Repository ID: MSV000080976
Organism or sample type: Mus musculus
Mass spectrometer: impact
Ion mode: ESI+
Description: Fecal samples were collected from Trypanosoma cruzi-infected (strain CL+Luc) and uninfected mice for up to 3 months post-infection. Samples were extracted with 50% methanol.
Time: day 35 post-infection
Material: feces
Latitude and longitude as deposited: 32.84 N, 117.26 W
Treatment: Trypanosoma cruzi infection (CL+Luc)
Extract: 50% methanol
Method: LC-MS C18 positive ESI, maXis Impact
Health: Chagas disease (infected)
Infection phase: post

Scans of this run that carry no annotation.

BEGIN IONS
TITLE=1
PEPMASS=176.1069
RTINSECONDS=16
70.0708 100
84.0850 9
86.0655 5
98.0648 11
113.0749 26
114.0607 6
116.0751 11
128.1119 4
130.1016 11
159.0805 4
END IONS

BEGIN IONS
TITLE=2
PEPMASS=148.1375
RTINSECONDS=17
68.9880 8
84.0494 83
84.0853 100
85.0889 8
86.9966 23
105.0071 17
118.0379 10
123.0192 12
128.0230 11
148.1369 66
END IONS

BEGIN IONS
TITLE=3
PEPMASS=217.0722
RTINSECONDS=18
84.9648 39
101.0118 34
119.0222 59
129.0076 47
137.0333 24
144.9878 24
147.0183 52
160.0503 32
162.9989 100
190.9933 47
END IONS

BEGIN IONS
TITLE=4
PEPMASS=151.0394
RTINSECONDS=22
68.9873 29
82.0188 13
86.9974 96
96.9933 17
100.0288 19
105.0073 100
110.0134 20
123.0180 48
128.0236 45
146.0345 27
END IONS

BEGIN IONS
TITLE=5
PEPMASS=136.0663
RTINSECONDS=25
91.0584 13
92.0285 19
93.0488 13
94.0441 9
107.0528 9
110.0391 36
119.0396 100
120.0435 6
121.0423 5
136.0660 33
END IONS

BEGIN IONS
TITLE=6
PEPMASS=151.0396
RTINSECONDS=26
68.9873 16
86.9975 55
100.0286 19
105.0076 100
110.0132 13
110.0393 13
123.0182 38
128.0234 41
135.0353 11
146.0343 18
END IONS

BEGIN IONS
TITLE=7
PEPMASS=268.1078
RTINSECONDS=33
84.0868 8
110.0759 5
136.0659 100
137.0503 8
137.1115 19
152.0595 20
219.9892 5
220.9839 8
221.1678 25
266.1901 12
END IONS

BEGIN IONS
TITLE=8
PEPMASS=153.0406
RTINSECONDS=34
68.9872 24
86.9974 93
88.9953 35
105.0078 100
106.0088 28
107.0059 34
110.0387 32
123.0174 50
128.0237 52
146.0339 24
END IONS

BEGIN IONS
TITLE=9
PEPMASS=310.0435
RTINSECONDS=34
84.0855 11
136.0805 8
162.0597 14
219.9959 49
222.0283 8
238.0053 100
239.0093 7
254.0585 10
256.0160 56
264.0348 8
END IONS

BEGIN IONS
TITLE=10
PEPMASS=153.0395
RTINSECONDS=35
86.9971 99
88.9947 32
104.0534 35
105.0066 100
107.0041 39
123.0175 37
125.0145 27
128.0229 41
133.0565 31
146.0332 27
END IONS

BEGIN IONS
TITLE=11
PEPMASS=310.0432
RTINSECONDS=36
84.9650 7
98.9804 6
162.0591 7
201.9854 10
219.9954 54
238.0051 100
239.0066 12
254.0539 9
256.0172 60
264.0377 12
END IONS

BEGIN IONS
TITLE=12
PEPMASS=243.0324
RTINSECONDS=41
134.0639 31
144.0498 10
150.0602 11
162.0589 100
163.0624 10
190.0232 19
208.0345 22
218.0158 10
226.0413 15
238.0055 9
END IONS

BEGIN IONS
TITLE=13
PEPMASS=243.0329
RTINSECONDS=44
116.0529 11
134.0642 19
144.0496 12
162.0589 100
163.0637 11
190.0222 16
208.0333 24
226.0432 15
236.0272 10
238.0053 8
END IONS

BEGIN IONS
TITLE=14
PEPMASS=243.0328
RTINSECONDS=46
116.0543 10
134.0636 27
162.0588 100
163.0600 7
172.0088 7
190.0223 16
208.0341 18
226.0418 17
236.0253 8
238.0054 7
END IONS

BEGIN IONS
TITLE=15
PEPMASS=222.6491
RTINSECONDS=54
84.0860 12
116.0529 15
117.0623 9
132.0857 22
134.0636 23
144.0498 20
148.0455 11
162.0599 100
163.0614 7
164.0370 13
END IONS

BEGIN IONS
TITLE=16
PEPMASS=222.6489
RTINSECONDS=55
84.0868 15
116.0555 14
130.0707 18
130.0891 12
132.0860 12
134.0625 30
144.0472 16
147.1155 10
162.0593 100
164.0370 10
END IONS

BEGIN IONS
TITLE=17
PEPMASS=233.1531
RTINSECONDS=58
84.0867 65
86.1005 100
132.1039 49
156.9829 34
169.9366 36
186.9376 38
187.0905 34
194.9505 41
198.9345 52
216.9458 71
END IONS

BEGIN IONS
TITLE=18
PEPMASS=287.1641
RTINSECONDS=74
118.0694 14
132.0849 13
143.0765 14
144.0846 32
146.0636 100
159.0968 19
188.0729 72
203.9996 17
222.0101 18
263.9093 19
END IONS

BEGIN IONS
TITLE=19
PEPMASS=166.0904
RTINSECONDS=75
79.0583 13
84.9644 70
103.0588 61
116.0535 14
117.0620 28
120.0847 100
128.0552 15
133.9851 16
142.9877 15
145.0566 15
END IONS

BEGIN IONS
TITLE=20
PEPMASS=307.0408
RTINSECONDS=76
84.0862 13
157.0797 25
202.0224 11
203.0831 17
204.0010 13
222.0095 12
238.0047 15
245.8978 19
263.9095 100
281.9164 16
END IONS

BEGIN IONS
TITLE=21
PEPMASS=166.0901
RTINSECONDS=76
79.0588 11
84.9640 94
102.9748 22
103.0580 90
105.0481 15
116.0527 15
117.0607 39
120.0850 100
128.0538 15
146.0631 19
END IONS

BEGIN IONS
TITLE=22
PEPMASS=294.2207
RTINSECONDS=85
84.0864 9
107.0533 36
120.0834 11
129.1065 8
130.0901 10
149.0658 11
206.1219 100
222.0116 14
240.0253 13
277.1889 7
END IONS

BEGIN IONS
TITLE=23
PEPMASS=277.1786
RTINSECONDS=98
100.0798 9
118.0913 10
136.0797 18
198.9347 9
216.9438 12
234.9555 100
235.9553 8
236.9534 9
252.9650 27
253.9636 4
END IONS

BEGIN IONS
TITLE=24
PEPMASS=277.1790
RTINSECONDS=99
100.0806 18
118.0904 16
119.0530 6
136.0800 24
198.9357 8
216.9447 14
234.9550 100
235.9549 9
236.9551 6
252.9652 26
END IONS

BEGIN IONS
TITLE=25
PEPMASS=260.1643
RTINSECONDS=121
86.1013 19
132.1057 13
143.1208 11
198.9337 10
216.9444 16
230.9321 12
234.9538 100
236.9509 16
248.9447 20
252.9617 25
END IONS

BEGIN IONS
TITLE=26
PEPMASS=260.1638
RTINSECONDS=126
86.0997 27
132.1058 20
143.1231 18
198.9330 25
212.9220 14
216.9424 19
234.9545 100
236.9506 17
248.9456 16
252.9653 36
END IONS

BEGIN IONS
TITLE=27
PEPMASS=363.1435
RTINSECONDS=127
86.0394 16
111.0604 6
144.0846 8
176.0770 6
260.1057 40
278.1167 32
279.1205 8
304.0958 100
305.0990 16
337.2066 6
END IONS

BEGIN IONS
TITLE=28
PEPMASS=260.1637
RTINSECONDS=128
84.0482 15
86.1015 21
132.1057 21
216.9462 15
230.9322 18
234.9542 100
235.9560 16
244.9375 16
248.9428 19
252.9651 27
END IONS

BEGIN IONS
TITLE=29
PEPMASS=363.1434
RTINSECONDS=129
86.0389 15
111.0578 7
113.0751 5
176.0767 5
260.1063 31
261.1119 6
278.1171 37
279.1172 6
304.0964 100
305.0966 14
END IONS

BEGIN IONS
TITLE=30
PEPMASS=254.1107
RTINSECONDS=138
110.0774 5
169.9374 5
184.9742 5
185.0278 7
198.9339 17
203.0406 5
216.9425 19
234.9547 100
235.9563 10
236.9530 8
END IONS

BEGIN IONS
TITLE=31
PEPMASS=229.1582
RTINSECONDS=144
70.0705 34
72.0861 25
84.0865 7
86.1010 46
116.0746 100
121.0684 5
123.0482 17
132.1075 5
149.0663 7
200.9483 11
END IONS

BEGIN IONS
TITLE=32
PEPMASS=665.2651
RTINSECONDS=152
126.0591 15
129.0590 18
138.0593 58
165.0795 18
186.0796 30
219.1354 17
262.1683 28
274.1328 13
306.1571 100
307.1593 15
END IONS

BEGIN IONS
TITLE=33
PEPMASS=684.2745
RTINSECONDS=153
126.0589 13
129.0584 14
138.0590 38
165.0795 16
186.0799 20
187.1475 25
215.1435 17
262.1696 18
274.1314 16
306.1575 100
END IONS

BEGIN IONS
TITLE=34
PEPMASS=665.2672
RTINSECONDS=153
126.0589 15
129.0588 21
138.0590 46
165.0796 18
168.0695 11
186.0798 26
219.1377 14
262.1679 20
306.1577 100
307.1618 16
END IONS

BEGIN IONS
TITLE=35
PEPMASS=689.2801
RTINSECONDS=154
126.0595 13
129.0589 11
138.0586 44
165.0789 13
186.0796 23
187.1482 49
215.1431 23
262.1678 21
306.1575 100
307.1602 21
END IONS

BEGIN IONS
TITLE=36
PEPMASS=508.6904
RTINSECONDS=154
132.1050 15
138.0600 18
144.1066 20
186.0789 28
262.1676 21
274.1291 16
292.1419 18
306.1577 100
319.0122 24
460.1738 13
END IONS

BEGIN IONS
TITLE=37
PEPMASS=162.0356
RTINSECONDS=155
77.0456 9
89.0430 27
105.0595 9
116.0537 100
128.0252 10
133.0565 12
134.0637 36
143.0410 12
144.0488 62
146.0641 14
END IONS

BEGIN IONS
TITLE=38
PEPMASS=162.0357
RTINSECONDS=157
89.0432 47
106.0691 7
107.0533 14
116.0534 100
117.0587 15
133.0559 7
134.0642 31
144.0491 61
145.0554 6
146.0640 6
END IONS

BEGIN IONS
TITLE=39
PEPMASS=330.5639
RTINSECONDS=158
162.0591 100
163.0619 9
208.0644 12
220.0318 8
238.0423 14
254.0373 8
256.0529 14
264.0220 18
282.0319 44
300.0421 8
END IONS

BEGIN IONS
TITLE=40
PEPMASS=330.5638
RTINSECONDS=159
162.0591 100
163.0620 9
208.0643 10
210.0474 8
220.0318 9
238.0423 14
256.0524 14
264.0215 17
282.0314 42
300.0416 8
END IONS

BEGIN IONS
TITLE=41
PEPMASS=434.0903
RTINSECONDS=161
162.0590 73
163.0622 8
190.0535 10
208.0643 21
230.0459 100
231.0495 6
264.0213 16
282.0318 45
283.0344 6
300.0417 8
END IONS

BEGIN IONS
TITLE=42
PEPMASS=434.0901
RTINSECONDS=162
162.0589 75
163.0623 8
190.0533 10
208.0641 21
230.0460 100
231.0496 6
264.0216 17
282.0317 44
283.0351 6
300.0427 7
END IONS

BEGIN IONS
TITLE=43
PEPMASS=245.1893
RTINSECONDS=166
86.1010 38
134.0629 11
144.0495 15
162.0594 100
192.0375 18
210.0461 16
220.0310 16
228.0568 20
236.0258 11
238.0433 30
END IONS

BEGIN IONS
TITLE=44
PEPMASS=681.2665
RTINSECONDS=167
126.0584 19
129.0580 21
138.0588 30
166.0896 14
168.0701 12
186.0792 20
262.1673 23
267.1375 44
306.1579 100
307.1616 15
END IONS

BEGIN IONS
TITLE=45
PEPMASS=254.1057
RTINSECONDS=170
84.0846 26
86.1010 10
110.0752 8
130.0903 9
137.0635 100
138.0662 11
179.0733 9
216.9439 17
234.9557 70
235.9555 18
END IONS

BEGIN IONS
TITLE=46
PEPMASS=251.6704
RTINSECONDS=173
84.0861 29
86.1015 32
130.0903 25
137.0626 19
151.1273 15
175.1237 12
198.9325 11
234.9552 69
249.1634 100
250.1677 20
END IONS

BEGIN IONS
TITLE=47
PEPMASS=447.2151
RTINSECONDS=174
86.1007 5
136.0796 5
145.0329 25
149.0654 6
175.0454 9
177.0587 100
178.0625 11
201.1276 7
229.1596 6
311.0960 9
END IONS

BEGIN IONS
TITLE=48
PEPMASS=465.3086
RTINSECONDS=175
86.1016 14
100.0801 54
110.0747 17
130.0907 41
171.1534 45
201.1633 24
209.1073 17
237.1021 20
349.2144 14
465.3085 100
END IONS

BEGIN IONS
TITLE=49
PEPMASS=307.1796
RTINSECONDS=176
70.0705 100
84.0854 17
86.1007 18
110.0764 24
112.0913 73
137.0630 26
170.0996 17
203.0379 40
221.0483 33
307.1757 12
END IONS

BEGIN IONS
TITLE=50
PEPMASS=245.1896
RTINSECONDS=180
84.0858 19
86.1012 100
102.0945 10
110.0758 10
112.1152 9
146.0639 17
155.1207 10
175.1224 11
220.0303 9
238.0390 17
END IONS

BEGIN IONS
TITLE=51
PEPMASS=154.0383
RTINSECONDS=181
91.0605 5
105.0495 6
117.0619 7
128.0540 100
129.0518 19
130.0701 14
144.0496 7
145.0579 13
146.0643 69
147.0654 8
END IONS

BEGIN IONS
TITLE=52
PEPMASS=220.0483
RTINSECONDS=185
107.0549 13
128.0543 50
132.0477 7
146.0638 100
156.0590 9
162.0591 18
183.0253 8
184.0107 10
202.0221 34
204.0375 7
END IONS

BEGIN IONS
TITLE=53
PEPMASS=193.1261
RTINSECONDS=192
91.0589 31
105.0737 55
118.0691 8
128.0537 49
129.0531 6
131.0889 11
132.0491 15
133.1054 75
146.0639 100
147.0674 13
END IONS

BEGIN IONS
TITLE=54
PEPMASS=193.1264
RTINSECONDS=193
91.0589 16
105.0738 28
118.0683 5
128.0538 59
129.0548 12
132.0477 14
133.1052 35
135.0491 7
146.0640 100
147.0674 17
END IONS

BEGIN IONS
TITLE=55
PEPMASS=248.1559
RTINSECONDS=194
84.0849 17
91.0586 13
107.0534 18
112.1165 22
155.1223 57
210.0719 17
223.0315 15
225.0946 100
226.0968 14
241.0421 13
END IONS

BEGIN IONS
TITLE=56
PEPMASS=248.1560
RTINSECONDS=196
84.0849 14
91.0589 13
107.0534 12
112.1166 25
113.0759 15
131.0529 14
155.1220 67
210.0717 17
225.0948 100
226.0980 14
END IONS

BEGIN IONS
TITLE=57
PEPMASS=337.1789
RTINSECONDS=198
120.0846 12
122.0649 8
124.0809 7
132.0849 30
136.0800 8
138.0955 100
139.0993 9
178.0898 21
196.1009 46
200.0963 15
END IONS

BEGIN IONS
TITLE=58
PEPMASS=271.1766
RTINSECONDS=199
84.0860 18
107.0533 100
112.1168 37
135.0475 18
150.0714 52
155.1221 54
163.0794 22
165.0951 24
191.0743 42
206.1207 18
END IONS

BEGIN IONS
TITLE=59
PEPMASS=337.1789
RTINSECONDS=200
130.0563 10
132.0836 28
136.0798 17
138.0956 100
162.0589 93
163.0637 11
164.0760 12
178.0894 35
196.1004 39
200.0931 15
END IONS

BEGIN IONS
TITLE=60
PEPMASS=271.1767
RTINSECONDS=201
84.0856 23
107.0533 100
112.1165 43
121.0687 16
135.0480 15
150.0716 52
155.1217 43
163.0793 23
165.0943 21
191.0733 38
END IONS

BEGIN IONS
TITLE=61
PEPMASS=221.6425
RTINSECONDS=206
105.0489 5
107.0534 100
108.0567 8
134.0645 3
144.0502 5
162.0591 26
206.1210 20
END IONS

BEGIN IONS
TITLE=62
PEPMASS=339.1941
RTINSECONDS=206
120.0838 8
126.0959 12
136.0797 16
151.0799 12
164.0743 12
181.1009 16
182.0847 10
196.1003 100
197.0851 43
248.0701 11
END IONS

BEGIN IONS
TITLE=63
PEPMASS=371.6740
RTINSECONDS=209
70.0703 18
110.0756 100
111.0599 16
120.0851 35
142.0362 15
153.0699 55
170.0964 16
181.0652 20
217.1369 98
245.1317 36
END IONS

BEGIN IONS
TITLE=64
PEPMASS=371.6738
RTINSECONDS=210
70.0703 24
110.0755 100
111.0594 15
120.0848 32
142.0362 14
153.0701 50
170.0962 15
181.0650 14
217.1370 81
245.1319 37
END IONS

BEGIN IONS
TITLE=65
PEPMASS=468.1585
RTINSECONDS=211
137.0636 5
206.1209 19
235.1487 3
236.1317 18
276.2102 3
277.1956 4
294.2215 3
306.2209 3
455.2566 4
468.1597 100
END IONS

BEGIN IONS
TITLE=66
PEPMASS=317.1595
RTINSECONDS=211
84.0865 7
86.1013 10
110.0751 9
158.1229 11
175.0900 8
188.0765 7
200.0844 10
202.0991 8
245.1400 82
317.1609 100
END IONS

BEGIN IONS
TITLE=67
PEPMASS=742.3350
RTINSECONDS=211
110.0749 26
217.1369 56
232.0792 55
245.1319 100
329.1303 41
330.2193 26
358.2163 53
476.1980 77
589.2808 56
742.3365 36
END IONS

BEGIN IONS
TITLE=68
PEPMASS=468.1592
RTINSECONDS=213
107.0529 3
120.0843 3
137.0632 3
147.0475 3
206.1212 26
236.1323 13
250.1477 6
307.2072 3
455.2557 11
468.1597 100
END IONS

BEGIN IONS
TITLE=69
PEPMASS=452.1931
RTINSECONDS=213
120.0844 25
126.0954 25
146.0856 31
180.1057 31
215.1328 15
239.1796 87
273.1693 26
299.1871 62
412.1103 16
452.1933 100
END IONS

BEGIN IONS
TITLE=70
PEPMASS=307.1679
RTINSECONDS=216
124.0803 5
126.0952 3
136.0800 61
137.0831 6
138.0955 56
139.0985 4
152.0754 9
164.0747 100
165.0778 7
182.0856 5
END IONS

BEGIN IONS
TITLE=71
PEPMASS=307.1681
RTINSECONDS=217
122.0640 4
124.0797 8
136.0796 80
137.0827 6
138.0954 61
139.0987 6
152.0746 10
164.0747 100
165.0779 10
182.0856 4
END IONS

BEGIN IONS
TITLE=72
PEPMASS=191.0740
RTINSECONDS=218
89.0429 11
116.0535 86
117.0572 8
135.0475 3
144.0480 100
145.0517 13
146.0625 3
162.0593 92
163.0608 9
END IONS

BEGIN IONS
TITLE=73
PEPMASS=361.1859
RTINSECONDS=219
86.1008 5
120.0857 4
289.1651 100
290.1708 13
361.1864 70
END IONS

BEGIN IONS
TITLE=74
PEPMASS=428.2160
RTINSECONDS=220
70.0701 13
86.1011 48
101.0752 21
110.0756 100
120.0846 30
171.0251 13
217.1359 69
232.0797 33
245.1324 51
273.1269 41
END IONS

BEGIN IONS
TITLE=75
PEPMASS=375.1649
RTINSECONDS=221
86.1006 19
110.0768 9
120.0842 19
147.1197 7
166.0889 7
188.0727 7
303.1442 100
304.1447 11
363.1264 9
375.1657 71
END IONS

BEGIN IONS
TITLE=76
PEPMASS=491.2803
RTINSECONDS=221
86.1008 27
116.0745 24
120.0848 42
136.0797 22
145.0650 100
164.0747 18
171.1528 20
199.1485 82
227.1431 27
363.1266 19
END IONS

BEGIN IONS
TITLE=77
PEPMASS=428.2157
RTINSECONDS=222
86.1008 39
101.0751 13
110.0754 100
120.0849 28
216.1263 12
217.1366 78
218.1407 14
232.0787 28
245.1318 44
273.1269 41
END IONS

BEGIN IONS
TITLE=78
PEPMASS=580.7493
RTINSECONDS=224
86.1014 17
110.0754 100
120.0857 18
154.0658 18
176.0960 28
217.1375 17
245.1315 14
263.1449 13
289.1780 21
401.1509 14
END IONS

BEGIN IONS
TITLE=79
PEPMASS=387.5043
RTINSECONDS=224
86.1014 5
110.0756 19
120.0848 12
124.0800 16
180.1061 100
181.1086 12
217.1382 8
260.0735 4
303.1732 6
385.2217 10
END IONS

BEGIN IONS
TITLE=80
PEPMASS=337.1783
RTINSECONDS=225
124.0800 13
126.0957 3
136.0798 35
164.0747 100
165.0769 6
182.0843 21
END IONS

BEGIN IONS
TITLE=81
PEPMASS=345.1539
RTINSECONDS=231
110.0736 4
145.1058 6
225.0941 4
230.1455 5
273.1345 100
274.1391 10
287.1502 12
309.0856 4
327.1017 8
345.1551 95
END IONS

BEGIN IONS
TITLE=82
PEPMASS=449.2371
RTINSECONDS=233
86.1002 8
120.0843 8
136.0798 7
159.0930 10
180.1065 11
290.1023 8
308.1163 13
377.2180 100
378.2200 26
449.2372 88
END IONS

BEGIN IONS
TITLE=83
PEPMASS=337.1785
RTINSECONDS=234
124.0800 13
136.0799 34
137.0832 3
164.0745 100
165.0759 6
182.0852 19
END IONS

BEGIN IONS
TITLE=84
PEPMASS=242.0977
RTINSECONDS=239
122.0400 22
137.0638 100
138.0675 11
160.9954 19
179.0061 30
197.0166 41
211.0300 7
211.0790 7
215.0269 35
229.0894 13
END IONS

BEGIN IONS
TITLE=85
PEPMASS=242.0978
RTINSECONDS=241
107.0538 15
122.0403 19
137.0639 100
160.9950 14
179.0065 29
197.0157 52
198.0223 10
211.0287 11
215.0268 35
229.0928 14
END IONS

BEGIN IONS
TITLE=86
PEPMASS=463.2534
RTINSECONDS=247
110.0752 8
133.0349 3
150.0627 5
156.0814 14
192.1052 4
344.1748 14
391.2333 85
392.2369 18
393.2367 3
463.2532 100
END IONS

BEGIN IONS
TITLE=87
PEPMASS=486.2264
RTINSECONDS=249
120.0846 28
138.0959 43
168.0691 52
182.0854 30
233.1684 54
261.1637 24
289.1215 22
345.1475 100
349.1427 70
484.3038 42
END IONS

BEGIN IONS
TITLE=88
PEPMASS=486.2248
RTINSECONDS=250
120.0843 29
138.0955 29
168.0696 51
182.0858 31
233.1680 47
263.1434 15
289.1214 20
345.1478 100
349.1429 72
484.3032 45
END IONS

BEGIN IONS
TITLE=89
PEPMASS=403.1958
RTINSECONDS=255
273.1705 10
331.1750 100
332.1782 16
345.1906 12
403.1970 99
END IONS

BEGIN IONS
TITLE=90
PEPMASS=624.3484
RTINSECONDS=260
373.1787 78
374.1814 20
464.2204 29
465.2260 31
466.2353 100
467.2419 54
468.2487 31
496.2473 14
589.3047 16
591.3184 29
END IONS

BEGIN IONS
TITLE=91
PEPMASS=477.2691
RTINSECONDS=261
126.0265 2
180.1056 4
247.0875 4
351.1879 8
369.1976 6
405.2482 74
406.2523 19
407.2513 3
451.1721 3
477.2689 100
END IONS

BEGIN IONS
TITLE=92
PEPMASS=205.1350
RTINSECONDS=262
91.0593 12
107.0520 12
131.0546 15
150.0385 21
155.0311 15
159.0423 11
164.0347 100
173.0406 75
182.0449 40
197.0148 17
END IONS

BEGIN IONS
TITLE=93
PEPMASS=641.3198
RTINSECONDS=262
345.1476 100
346.1532 38
347.1610 15
470.2309 9
471.2377 8
472.2458 39
473.2497 12
542.2536 10
639.3058 7
641.3198 9
END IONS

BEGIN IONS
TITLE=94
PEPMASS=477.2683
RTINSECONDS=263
126.0277 2
247.0892 3
351.1858 6
369.1984 5
405.2487 80
406.2516 18
407.2507 3
477.2701 100
END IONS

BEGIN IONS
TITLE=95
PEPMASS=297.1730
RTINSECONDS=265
110.0645 34
124.0808 82
125.0852 41
126.0951 31
136.0794 35
164.0743 42
211.1263 63
212.1365 26
270.1376 24
285.1620 100
END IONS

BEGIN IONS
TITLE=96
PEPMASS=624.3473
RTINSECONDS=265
299.1424 15
373.1785 100
374.1817 25
464.2202 27
465.2270 30
466.2357 92
467.2398 31
468.2492 23
499.2697 20
591.3191 29
END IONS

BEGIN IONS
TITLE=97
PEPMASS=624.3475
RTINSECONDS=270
373.1787 67
374.1825 18
464.2199 27
465.2268 28
466.2354 100
467.2415 43
468.2501 48
589.3040 13
591.3190 33
593.3340 17
END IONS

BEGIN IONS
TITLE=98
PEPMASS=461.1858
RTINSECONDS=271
130.0547 32
137.0615 23
148.0636 30
180.1048 12
304.1951 17
373.1508 19
384.1578 12
459.2339 12
459.2731 20
461.1844 100
END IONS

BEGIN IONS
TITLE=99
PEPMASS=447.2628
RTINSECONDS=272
110.0748 4
124.0792 4
140.1110 3
253.1989 3
351.1850 3
375.2376 100
376.2411 21
445.2570 6
447.2591 99
END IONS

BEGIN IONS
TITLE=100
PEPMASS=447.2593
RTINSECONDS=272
124.0801 5
140.1116 3
253.1944 3
375.2380 100
376.2415 21
377.2427 3
445.2601 4
447.2586 85
END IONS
